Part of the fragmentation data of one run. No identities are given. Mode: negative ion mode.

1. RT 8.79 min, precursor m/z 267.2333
intense, >25% at m/z 267.234.

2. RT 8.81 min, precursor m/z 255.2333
moderate, 5-25% at m/z 236.653.
intense, >25% at m/z 255.234.

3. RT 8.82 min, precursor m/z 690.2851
intense, >25% at m/z 126.906,284.258,285.260,642.574.

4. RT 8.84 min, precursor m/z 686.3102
intense, >25% at m/z 126.904,312.294.

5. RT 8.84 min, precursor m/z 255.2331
intense, >25% at m/z 255.233.

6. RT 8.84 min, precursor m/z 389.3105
intense, >25% at m/z 329.290.

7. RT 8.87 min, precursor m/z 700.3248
moderate, 5-25% at m/z 126.907,293.177,305.005,313.273,313.297,476.271,496.275.
intense, >25% at m/z 312.292,641.573,642.575.

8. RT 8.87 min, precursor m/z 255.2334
intense, >25% at m/z 255.233.

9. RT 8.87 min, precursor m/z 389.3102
intense, >25% at m/z 329.286.

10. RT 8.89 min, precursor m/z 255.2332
intense, >25% at m/z 255.233.

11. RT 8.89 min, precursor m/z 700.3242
moderate, 5-25% at m/z 126.905,313.294,407.262,435.125,456.274,476.276,496.277,516.285.
intense, >25% at m/z 312.291,641.573,642.581.

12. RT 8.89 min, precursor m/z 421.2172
intense, >25% at m/z 301.161,343.173,421.222.

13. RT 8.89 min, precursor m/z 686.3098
intense, >25% at m/z 126.906,312.292,641.580,642.566.

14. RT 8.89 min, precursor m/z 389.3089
intense, >25% at m/z 329.288,330.291.

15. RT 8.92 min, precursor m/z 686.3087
intense, >25% at m/z 126.904,312.289,641.562,641.581.

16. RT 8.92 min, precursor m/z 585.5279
moderate, 5-25% at m/z 256.237.
intense, >25% at m/z 255.233.

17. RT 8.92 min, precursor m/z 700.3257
moderate, 5-25% at m/z 304.985,313.299,426.269,476.270,496.287,516.290.
intense, >25% at m/z 126.904,312.291,641.574,642.581.

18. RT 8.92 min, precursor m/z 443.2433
intense, >25% at m/z 365.170.

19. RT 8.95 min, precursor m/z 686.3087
intense, >25% at m/z 126.906,312.295,343.019,641.570.

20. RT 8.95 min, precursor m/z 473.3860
moderate, 5-25% at m/z 388.278.
intense, >25% at m/z 473.387.

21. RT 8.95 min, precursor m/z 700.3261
moderate, 5-25% at m/z 113.025,126.903,136.875,293.238,313.302,405.041,416.257,456.270,457.273,477.276,496.284,516.283,580.274.
intense, >25% at m/z 312.291,476.272,641.573,642.576.

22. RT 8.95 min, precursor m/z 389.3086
intense, >25% at m/z 136.958,329.290.

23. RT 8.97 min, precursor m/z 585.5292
moderate, 5-25% at m/z 256.237.
intense, >25% at m/z 255.234.

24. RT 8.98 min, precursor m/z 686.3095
intense, >25% at m/z 126.905,216.959,312.293,641.563.

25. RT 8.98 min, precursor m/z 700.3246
moderate, 5-25% at m/z 244.984,313.294,407.260,426.285,456.263,477.298,496.285,516.287.
intense, >25% at m/z 126.905,312.292,476.273,641.572,642.568.

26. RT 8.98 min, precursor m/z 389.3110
intense, >25% at m/z 329.291.

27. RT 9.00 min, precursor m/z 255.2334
faint, <5% at m/z 255.202.
intense, >25% at m/z 255.233.

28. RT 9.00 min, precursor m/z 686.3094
intense, >25% at m/z 312.294,313.293,641.567.

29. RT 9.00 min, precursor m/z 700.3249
moderate, 5-25% at m/z 126.906,167.070,305.006,313.287,313.295,456.271,476.277.
intense, >25% at m/z 312.290,516.290,641.573,642.574.

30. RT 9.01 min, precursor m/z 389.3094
intense, >25% at m/z 329.292.

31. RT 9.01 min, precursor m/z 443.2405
intense, >25% at m/z 112.985,365.162.

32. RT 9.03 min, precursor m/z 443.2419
intense, >25% at m/z 365.168.

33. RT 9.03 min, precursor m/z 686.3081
intense, >25% at m/z 116.928,126.905,641.575.

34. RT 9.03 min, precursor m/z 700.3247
faint, <5% at m/z 497.280.
moderate, 5-25% at m/z 126.907,313.292,456.270,476.276,496.273,496.289,516.288,642.574.
intense, >25% at m/z 312.290,641.574.

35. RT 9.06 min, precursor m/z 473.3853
moderate, 5-25% at m/z 219.086.
intense, >25% at m/z 473.386.

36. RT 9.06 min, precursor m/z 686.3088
intense, >25% at m/z 126.903,312.290,641.572.

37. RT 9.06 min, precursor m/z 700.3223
moderate, 5-25% at m/z 126.905,293.248,312.268,313.291,456.263,476.276,496.283,497.279,516.292,517.290.
intense, >25% at m/z 312.291,641.571,642.570.

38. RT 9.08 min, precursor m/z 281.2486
intense, >25% at m/z 281.249.

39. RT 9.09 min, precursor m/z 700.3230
faint, <5% at m/z 126.907,264.989.
moderate, 5-25% at m/z 313.294,416.258,456.271,476.267,496.278,516.283,642.578.
intense, >25% at m/z 312.291,641.571.

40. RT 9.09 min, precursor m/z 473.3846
moderate, 5-25% at m/z 219.089.
intense, >25% at m/z 473.386.

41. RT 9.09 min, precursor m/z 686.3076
moderate, 5-25% at m/z 456.276.
intense, >25% at m/z 126.906,312.288,641.574,642.573.

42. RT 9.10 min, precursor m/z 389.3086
intense, >25% at m/z 329.292.

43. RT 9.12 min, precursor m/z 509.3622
intense, >25% at m/z 126.904.

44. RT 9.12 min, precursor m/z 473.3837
moderate, 5-25% at m/z 436.748.
intense, >25% at m/z 473.386.

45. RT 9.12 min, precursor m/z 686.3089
moderate, 5-25% at m/z 304.998,456.274,642.578.
intense, >25% at m/z 126.906,312.293,560.839,641.571.

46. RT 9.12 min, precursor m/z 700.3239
faint, <5% at m/z 456.270,497.288,641.526.
moderate, 5-25% at m/z 126.905,264.990,305.004,313.292,476.278,477.277,496.283,516.288,633.755,642.576,656.424.
intense, >25% at m/z 312.290,641.574,655.422.

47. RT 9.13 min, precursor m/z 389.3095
intense, >25% at m/z 329.287.

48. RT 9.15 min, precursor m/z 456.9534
faint, <5% at m/z 113.025,385.868,409.264,411.256.
intense, >25% at m/z 126.905,456.953.

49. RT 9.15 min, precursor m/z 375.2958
intense, >25% at m/z 281.247.

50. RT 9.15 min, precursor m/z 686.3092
moderate, 5-25% at m/z 126.903,516.289.
intense, >25% at m/z 312.290,641.572,642.576.

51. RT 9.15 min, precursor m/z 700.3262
faint, <5% at m/z 540.268,580.287.
moderate, 5-25% at m/z 126.905,264.993,456.272,476.272,496.281,516.294,642.574,655.378,656.431.
intense, >25% at m/z 312.290,313.292,641.574,655.424.

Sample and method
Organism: Asparagopsis taxiformis
Mass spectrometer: Bruker timsTOF
Sample: time: Spring; material: gametophyte thalli; sampling year: 2022; month: 4; chromatography: Reversed phase; Phenomenex Kinetex C18 (50 x 2.1mm,1.7um)
Title: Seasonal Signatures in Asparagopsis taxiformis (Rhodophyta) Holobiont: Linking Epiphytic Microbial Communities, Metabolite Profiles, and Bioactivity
